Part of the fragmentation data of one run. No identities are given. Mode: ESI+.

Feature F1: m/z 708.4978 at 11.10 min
(496.3291,100)
(554.3716,92)
(467.3098,83)
(583.3936,81)
(525.3513,81)
(409.2683,77)
(438.2874,74)
(496.8318,69)
(641.4340,67)
(447.2918,65)
(117.0920,53)
(583.8963,52)
(554.8726,52)
(612.4176,51)

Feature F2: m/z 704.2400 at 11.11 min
(496.3289,100)
(438.2877,97)
(467.3105,92)
(554.3723,91)
(409.2680,87)
(525.3522,84)
(583.3925,81)
(505.3341,79)
(117.0922,74)
(380.2470,65)
(447.2938,62)
(525.8516,57)
(641.4375,56)
(175.1327,55)

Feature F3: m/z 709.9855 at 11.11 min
(709.9865,100)
(438.2873,23)
(525.3469,22)
(496.3328,22)
(554.3721,21)
(409.2654,18)
(467.3106,18)
(612.4140,16)
(380.2455,15)
(641.4368,15)
(583.3950,14)
(670.4567,13)
(679.4620,13)
(525.8503,13)

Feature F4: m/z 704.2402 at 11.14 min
(409.2676,100)
(525.3533,100)
(467.3096,93)
(554.3717,93)
(438.2872,93)
(496.3292,91)
(583.3915,72)
(612.4145,71)
(186.1253,62)
(380.2457,62)
(679.4600,60)
(447.2923,58)
(389.2515,57)
(525.8552,55)

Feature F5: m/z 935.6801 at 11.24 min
(438.2879,100)
(525.3495,100)
(496.3306,98)
(467.3077,97)
(554.3739,96)
(583.3920,92)
(612.4135,88)
(554.8726,76)
(641.4352,74)
(117.0912,73)
(583.8938,69)
(409.2663,67)
(496.8294,63)
(467.8093,61)

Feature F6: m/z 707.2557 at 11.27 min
(467.3089,100)
(525.3538,95)
(496.3311,94)
(438.2898,87)
(409.2665,79)
(554.3696,78)
(583.8954,75)
(583.3929,71)
(380.2472,70)
(612.4154,60)
(496.8314,59)
(447.2926,58)
(351.2248,56)
(525.8536,51)

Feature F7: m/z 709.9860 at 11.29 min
(709.9861,100)
(554.3705,18)
(496.3270,16)
(583.3911,14)
(467.3076,14)
(612.4133,13)
(438.2904,13)
(525.3527,13)
(409.2674,12)
(641.4368,12)
(554.8733,11)
(525.8491,11)
(380.2448,10)
(612.9153,9)

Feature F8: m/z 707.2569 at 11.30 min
(525.3488,100)
(438.2872,95)
(496.3307,92)
(554.3724,77)
(467.3102,73)
(380.2458,71)
(583.3932,66)
(612.4120,62)
(435.2870,58)
(409.2684,56)
(525.8516,56)
(409.7700,49)
(496.8301,49)
(612.9147,45)

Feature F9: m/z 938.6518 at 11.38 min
(938.6508,100)
(467.3090,12)
(525.3516,12)
(612.4158,11)
(496.3306,11)
(554.3702,10)
(583.3926,10)
(438.2867,9)
(641.4340,8)
(670.4571,8)
(583.8945,8)
(409.2661,7)
(175.1326,7)
(525.8491,7)

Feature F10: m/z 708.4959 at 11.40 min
(467.3089,100)
(438.2881,99)
(554.3708,96)
(496.3291,95)
(612.4144,93)
(583.3922,86)
(409.2666,83)
(525.3516,83)
(554.8726,76)
(583.8942,69)
(380.2472,63)
(525.8541,60)
(467.8094,59)
(496.8300,58)

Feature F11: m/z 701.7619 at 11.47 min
(438.2874,100)
(409.2667,97)
(447.2945,97)
(467.3056,84)
(525.3492,79)
(554.3677,76)
(496.3301,74)
(583.3939,63)
(505.3351,62)
(108.0862,60)
(380.2464,60)
(117.0919,57)
(612.4144,51)
(496.8322,50)

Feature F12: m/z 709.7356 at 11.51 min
(709.7357,100)
(467.3098,14)
(525.3523,14)
(496.3288,13)
(438.2894,13)
(583.3927,12)
(554.3692,11)
(409.2678,10)
(612.4128,9)
(641.4348,8)
(496.8320,8)
(583.8951,8)
(525.8513,7)
(505.3350,6)

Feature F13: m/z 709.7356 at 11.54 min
(709.7365,100)
(496.3309,12)
(525.3501,11)
(554.3713,11)
(438.2880,10)
(583.3941,10)
(409.2690,9)
(467.3083,9)
(641.4345,8)
(612.4153,7)
(525.8539,7)
(554.8722,7)
(380.2458,6)
(612.9155,6)

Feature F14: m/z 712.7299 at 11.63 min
(709.7363,100)
(709.9855,83)
(709.4840,55)
(710.2363,51)
(710.4877,27)
(710.7384,10)
(710.9901,3)

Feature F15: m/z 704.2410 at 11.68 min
(467.3098,100)
(409.2677,100)
(525.3506,98)
(496.3322,95)
(438.2880,92)
(612.4139,80)
(380.2458,76)
(447.2936,74)
(554.3719,73)
(583.3918,63)
(641.4347,60)
(467.8097,56)
(496.8327,53)
(679.4620,52)

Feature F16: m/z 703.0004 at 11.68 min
(409.2684,100)
(467.3101,81)
(496.3319,70)
(554.3716,69)
(525.3500,67)
(438.2893,62)
(380.2462,55)
(583.3928,51)
(117.0918,47)
(612.4141,46)
(415.9406,45)
(554.8726,45)
(473.9807,38)
(496.8331,38)

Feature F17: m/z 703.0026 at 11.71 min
(467.3093,100)
(438.2887,91)
(583.3937,88)
(525.3514,86)
(496.3305,82)
(380.2478,77)
(409.2680,77)
(554.3715,74)
(641.4340,71)
(447.2923,67)
(525.8557,61)
(583.8942,57)
(612.4150,54)
(438.7877,53)

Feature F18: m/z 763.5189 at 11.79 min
(101.0714,100)
(709.7399,13)
(709.9940,13)
(709.4907,7)
(102.0738,5)
(551.3236,3)
(176.0672,3)
(710.4885,3)
(663.4494,3)

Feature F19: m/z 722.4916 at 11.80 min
(685.4357,100)
(686.4459,23)
(551.3303,17)
(607.3938,16)
(495.2672,15)
(710.2374,15)
(709.7337,14)
(663.4559,13)
(709.9900,9)
(552.3304,9)
(709.4855,9)
(608.4041,7)
(664.4562,6)
(496.2735,5)

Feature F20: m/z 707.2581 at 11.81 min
(438.2881,100)
(583.3932,98)
(467.3092,95)
(554.3724,88)
(496.3294,87)
(525.3524,81)
(409.2658,76)
(612.4132,75)
(380.2478,72)
(525.8547,54)
(670.4556,52)
(641.4325,49)
(583.8980,47)
(496.8349,47)

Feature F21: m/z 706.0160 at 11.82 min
(438.2890,100)
(467.3096,93)
(554.3715,87)
(496.3295,86)
(409.2680,85)
(525.3505,84)
(612.4128,72)
(583.3934,68)
(435.2856,65)
(380.2459,61)
(612.9167,61)
(447.2939,55)
(641.4360,52)
(554.8735,51)

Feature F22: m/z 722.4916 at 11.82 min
(685.4370,100)
(709.7373,43)
(710.2328,28)
(709.4903,27)
(686.4413,26)
(709.9925,24)
(551.3301,20)
(607.3888,19)
(525.3481,18)
(663.4486,16)
(495.2663,14)
(438.2892,12)
(496.3310,12)
(612.4246,9)

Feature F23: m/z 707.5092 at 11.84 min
(525.3510,100)
(554.3715,97)
(467.3092,92)
(438.2893,92)
(496.3296,84)
(409.2660,81)
(583.3941,72)
(612.4147,71)
(380.2461,63)
(525.8530,61)
(641.4351,59)
(583.8913,53)
(670.4570,52)
(415.9412,51)

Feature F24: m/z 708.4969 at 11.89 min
(525.3510,100)
(467.3088,97)
(583.3912,92)
(438.2888,86)
(554.3713,84)
(409.2653,81)
(496.3293,75)
(612.4132,69)
(641.4344,61)
(583.8949,52)
(670.4523,52)
(496.8325,51)
(554.8745,48)
(447.2935,47)

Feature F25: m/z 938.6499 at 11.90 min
(938.6502,100)
(496.3295,9)
(554.3716,9)
(525.3520,9)
(467.3103,8)
(583.3929,8)
(612.4138,7)
(641.4337,7)
(438.2876,7)
(409.2671,6)
(670.4541,6)
(554.8731,5)
(583.8932,5)
(670.9547,5)

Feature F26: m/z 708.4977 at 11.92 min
(554.3723,100)
(525.3502,96)
(438.2893,94)
(496.3311,91)
(467.3077,84)
(583.3908,83)
(409.2667,81)
(612.4138,76)
(380.2453,63)
(583.8969,57)
(641.4333,56)
(496.8340,56)
(641.9402,55)
(554.8721,52)

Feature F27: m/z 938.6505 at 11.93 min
(938.6511,100)
(554.3738,10)
(525.3516,10)
(467.3088,9)
(583.3936,9)
(496.3310,8)
(438.2891,8)
(612.4127,8)
(641.4335,7)
(583.8961,6)
(670.4577,6)
(612.9151,5)
(409.2691,5)
(554.8745,5)

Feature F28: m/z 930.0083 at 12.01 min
(175.1336,100)
(525.3508,97)
(496.3302,89)
(409.2680,87)
(438.2874,86)
(467.3086,86)
(554.3728,84)
(117.0917,77)
(583.3918,67)
(186.1253,63)
(612.4158,60)
(380.2455,60)
(641.4332,59)
(554.8712,54)

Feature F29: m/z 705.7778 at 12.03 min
(467.3090,100)
(525.3527,98)
(409.2676,89)
(554.3723,87)
(496.3291,80)
(612.4153,78)
(438.2871,73)
(380.2470,71)
(583.3953,70)
(641.4340,65)
(447.2929,56)
(583.8964,52)
(554.8738,50)
(496.8323,48)

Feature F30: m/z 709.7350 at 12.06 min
(709.7353,100)
(467.3098,8)
(525.3475,8)
(438.2876,8)
(583.3944,8)
(409.2654,7)
(554.3700,6)
(612.4138,6)
(641.4340,6)
(612.9166,6)
(496.3307,6)
(380.2469,5)
(583.8952,5)
(554.8755,5)

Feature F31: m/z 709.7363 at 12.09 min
(709.7357,100)
(467.3094,9)
(554.3719,8)
(525.3517,8)
(641.4341,7)
(496.3303,7)
(409.2687,7)
(583.3936,6)
(554.8744,6)
(438.2879,6)
(612.4134,5)
(525.8538,5)
(380.2466,5)
(496.8312,5)

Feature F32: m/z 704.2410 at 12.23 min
(525.3522,100)
(438.2869,94)
(583.3907,88)
(467.3084,82)
(409.2663,78)
(496.3286,78)
(554.3708,75)
(380.2469,64)
(447.2954,63)
(612.4122,60)
(467.8108,50)
(505.3352,47)
(641.4327,45)
(554.8730,45)

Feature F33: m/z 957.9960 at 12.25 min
(957.9995,100)
(938.9839,26)
(938.6502,24)
(939.3211,21)
(938.3162,19)
(525.3513,15)
(467.3127,14)
(496.3317,13)
(641.4360,10)
(215.1443,9)
(389.2471,8)
(583.3895,8)
(612.4109,8)
(409.2645,8)

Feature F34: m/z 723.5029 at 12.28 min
(709.7368,100)
(709.9861,51)
(709.4844,46)
(525.3502,42)
(409.2648,40)
(612.4116,37)
(641.4373,37)
(710.2393,33)
(612.9149,32)
(467.3035,31)
(554.3695,31)
(583.4012,28)
(487.3140,25)
(496.3316,25)

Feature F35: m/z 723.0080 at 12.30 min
(709.7349,100)
(709.9809,93)
(709.4802,74)
(438.2866,67)
(467.3102,64)
(525.3511,61)
(554.3700,53)
(447.2931,52)
(525.8513,52)
(438.7895,47)
(670.9581,43)
(612.4142,42)
(380.2433,42)
(710.2377,38)

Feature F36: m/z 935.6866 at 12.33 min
(496.3304,100)
(467.3095,97)
(525.3503,96)
(583.3938,91)
(641.4365,89)
(438.2884,85)
(612.4117,81)
(554.3730,81)
(612.9188,69)
(583.8945,67)
(554.8732,62)
(409.2664,62)
(670.4562,61)
(641.9374,59)

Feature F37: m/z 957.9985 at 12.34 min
(957.9993,100)
(938.9878,22)
(938.6448,21)
(938.3165,18)
(554.3752,11)
(583.3936,10)
(525.3514,10)
(409.2677,9)
(438.2858,9)
(467.3117,8)
(612.9224,8)
(612.4175,8)
(641.4309,7)
(186.1257,7)

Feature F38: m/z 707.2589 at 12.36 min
(438.2890,100)
(496.3321,91)
(467.3101,86)
(554.3705,83)
(525.3522,82)
(409.2681,80)
(583.3918,68)
(554.8746,65)
(641.4357,63)
(612.4169,63)
(583.8923,59)
(435.2868,51)
(496.8326,49)
(380.2470,49)

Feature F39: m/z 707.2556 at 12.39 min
(583.3929,100)
(525.3539,99)
(496.3313,96)
(438.2874,91)
(554.3734,84)
(380.2480,75)
(467.3087,73)
(409.2681,70)
(641.4343,63)
(435.2863,58)
(554.8723,57)
(612.9150,54)
(467.8103,50)
(496.8330,49)

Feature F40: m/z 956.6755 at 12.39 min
(938.6555,100)
(641.4409,86)
(938.3115,69)
(583.8950,69)
(938.9840,69)
(612.4136,67)
(554.8760,67)
(409.2642,60)
(583.3949,58)
(554.3738,55)
(438.2938,55)
(525.3488,55)
(670.9604,48)
(699.4799,48)

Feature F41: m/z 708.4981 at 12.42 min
(438.2884,100)
(612.4183,99)
(496.3299,89)
(554.3712,80)
(583.3910,79)
(409.2666,78)
(525.3511,73)
(467.3086,72)
(554.8735,57)
(641.4352,54)
(467.8102,52)
(670.4544,52)
(496.8350,51)
(612.9175,47)

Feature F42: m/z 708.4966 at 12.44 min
(583.3945,100)
(496.3301,95)
(525.3513,83)
(467.3112,77)
(554.3710,75)
(438.2879,67)
(467.8098,60)
(583.8961,58)
(612.4148,57)
(641.4318,57)
(525.8554,57)
(612.9136,56)
(679.4606,56)
(409.2685,54)

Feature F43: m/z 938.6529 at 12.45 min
(938.6511,100)
(496.3293,9)
(525.3533,8)
(467.3102,8)
(554.3729,8)
(612.4129,7)
(583.3915,7)
(641.4348,6)
(438.2907,6)
(409.2689,5)
(583.8957,4)
(670.4529,4)
(612.9173,4)
(670.9580,4)

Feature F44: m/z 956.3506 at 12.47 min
(496.3287,100)
(525.3500,91)
(938.9853,89)
(641.4354,77)
(938.6579,75)
(554.3737,74)
(467.3082,71)
(583.3958,64)
(409.2668,63)
(911.6321,63)
(467.8091,59)
(438.2880,58)
(496.8329,58)
(670.4506,57)

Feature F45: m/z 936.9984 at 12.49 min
(525.3528,100)
(583.3931,86)
(554.3704,86)
(496.3308,81)
(612.4143,74)
(467.3089,72)
(467.8101,56)
(438.2896,56)
(525.8555,54)
(641.4357,51)
(409.2668,51)
(496.8356,51)
(554.8723,47)
(438.7901,44)

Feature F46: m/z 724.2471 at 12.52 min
(724.2467,100)
(525.3497,12)
(709.7343,10)
(641.4423,9)
(438.2870,9)
(709.9892,9)
(467.3113,8)
(554.3743,8)
(709.4852,7)
(583.3903,7)
(438.7908,6)
(409.2697,6)
(612.4142,6)
(380.2422,6)

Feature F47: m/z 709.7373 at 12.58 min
(709.7363,100)
(525.3519,8)
(496.3293,8)
(554.3713,8)
(438.2881,7)
(409.2640,7)
(467.3085,6)
(380.2441,6)
(612.4133,6)
(641.4366,6)
(438.7918,5)
(583.3955,5)
(496.8325,5)
(583.8930,4)

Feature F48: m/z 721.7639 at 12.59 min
(496.3285,100)
(583.3940,91)
(467.3081,90)
(525.3516,75)
(380.2472,74)
(438.2897,73)
(612.4077,64)
(554.3726,58)
(409.2697,55)
(435.2868,54)
(438.7863,51)
(583.8951,51)
(641.4419,46)
(447.2929,45)

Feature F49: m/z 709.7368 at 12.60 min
(709.7366,100)
(467.3075,8)
(496.3301,8)
(583.3912,7)
(438.2870,7)
(409.2676,7)
(554.3766,7)
(612.4164,6)
(525.3531,5)
(612.9128,5)
(641.4396,4)
(583.8959,4)
(380.2446,4)
(496.8331,4)

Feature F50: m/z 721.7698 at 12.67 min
(409.2673,100)
(467.3092,97)
(380.2472,88)
(641.4366,87)
(583.3915,82)
(438.2887,80)
(525.3525,80)
(554.3728,80)
(496.3278,77)
(612.4174,72)
(435.2859,69)
(467.8111,63)
(670.9548,61)
(438.7895,60)

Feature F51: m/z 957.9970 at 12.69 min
(957.9970,100)
(554.3712,9)
(467.3133,9)
(583.3918,9)
(670.4553,9)
(496.3280,8)
(525.3492,7)
(612.9108,7)
(641.4338,7)
(438.2879,7)
(612.4150,6)
(554.8754,6)
(99.0813,6)
(641.9350,5)

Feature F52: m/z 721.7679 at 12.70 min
(583.3912,100)
(554.3697,90)
(409.2648,89)
(380.2456,89)
(438.2865,88)
(641.4353,86)
(525.3542,79)
(496.3296,77)
(467.3074,72)
(612.4119,70)
(612.9225,68)
(641.9328,63)
(525.8573,57)
(554.8710,54)

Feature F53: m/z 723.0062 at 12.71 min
(554.3697,100)
(525.3495,88)
(467.3089,88)
(583.3925,85)
(496.3307,71)
(380.2464,70)
(409.2661,68)
(612.4127,66)
(438.7863,65)
(438.2883,52)
(641.4307,52)
(554.8730,52)
(612.9153,51)
(415.9349,45)

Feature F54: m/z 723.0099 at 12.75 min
(438.2924,100)
(612.4207,88)
(554.3706,85)
(525.3517,82)
(583.3953,79)
(525.8505,79)
(409.2675,68)
(496.3268,62)
(467.3112,59)
(670.4518,55)
(612.9155,53)
(583.8863,52)
(447.2945,52)
(380.2443,49)

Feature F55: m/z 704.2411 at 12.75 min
(409.2668,100)
(467.3064,97)
(438.2856,93)
(554.3680,87)
(525.3516,87)
(612.4135,86)
(447.2934,66)
(496.3312,65)
(435.2839,64)
(389.2462,63)
(467.8130,60)
(554.8730,55)
(670.4622,55)
(409.7692,53)

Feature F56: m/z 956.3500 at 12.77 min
(554.3723,100)
(612.4123,99)
(641.4346,97)
(467.3085,96)
(496.3295,87)
(438.2895,84)
(525.3491,81)
(583.3929,63)
(409.2679,58)
(554.8724,58)
(670.9605,57)
(699.4744,56)
(496.8311,54)
(583.8964,54)

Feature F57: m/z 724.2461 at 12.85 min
(724.2461,100)
(467.3065,7)
(554.3724,7)
(496.3318,7)
(612.4139,6)
(525.3531,6)
(583.3959,6)
(583.8932,5)
(641.4340,5)
(525.8566,5)
(438.2913,5)
(380.2498,4)
(670.9561,4)
(496.8278,4)

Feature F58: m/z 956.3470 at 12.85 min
(583.3901,100)
(554.3726,96)
(496.3303,91)
(438.2876,89)
(612.4134,86)
(467.3076,71)
(525.3495,69)
(641.9349,69)
(409.2655,64)
(612.9202,62)
(641.4353,59)
(670.4520,54)
(496.8304,53)
(699.4775,52)

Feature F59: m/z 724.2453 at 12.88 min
(724.2460,100)
(554.3713,8)
(438.2837,8)
(467.3121,7)
(409.2670,7)
(583.3928,6)
(525.3510,6)
(438.7905,5)
(496.3312,5)
(612.4181,5)
(496.8307,5)
(641.4394,5)
(670.4525,5)
(612.9136,4)

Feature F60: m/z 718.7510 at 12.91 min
(409.2684,100)
(467.3110,97)
(438.2860,93)
(554.3731,90)
(525.3507,76)
(496.3317,75)
(670.4610,62)
(447.2956,62)
(380.2478,61)
(641.4359,59)
(612.4133,59)
(409.7712,58)
(612.9174,53)
(435.2836,52)

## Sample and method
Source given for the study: food metagenome
Instrument: maXis
Study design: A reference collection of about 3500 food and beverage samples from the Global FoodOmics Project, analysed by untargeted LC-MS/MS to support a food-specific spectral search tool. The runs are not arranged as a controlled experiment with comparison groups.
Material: food and beverage
Extract: ethanol
Method: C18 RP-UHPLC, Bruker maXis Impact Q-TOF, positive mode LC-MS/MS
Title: Global Foodomics dataset 3500
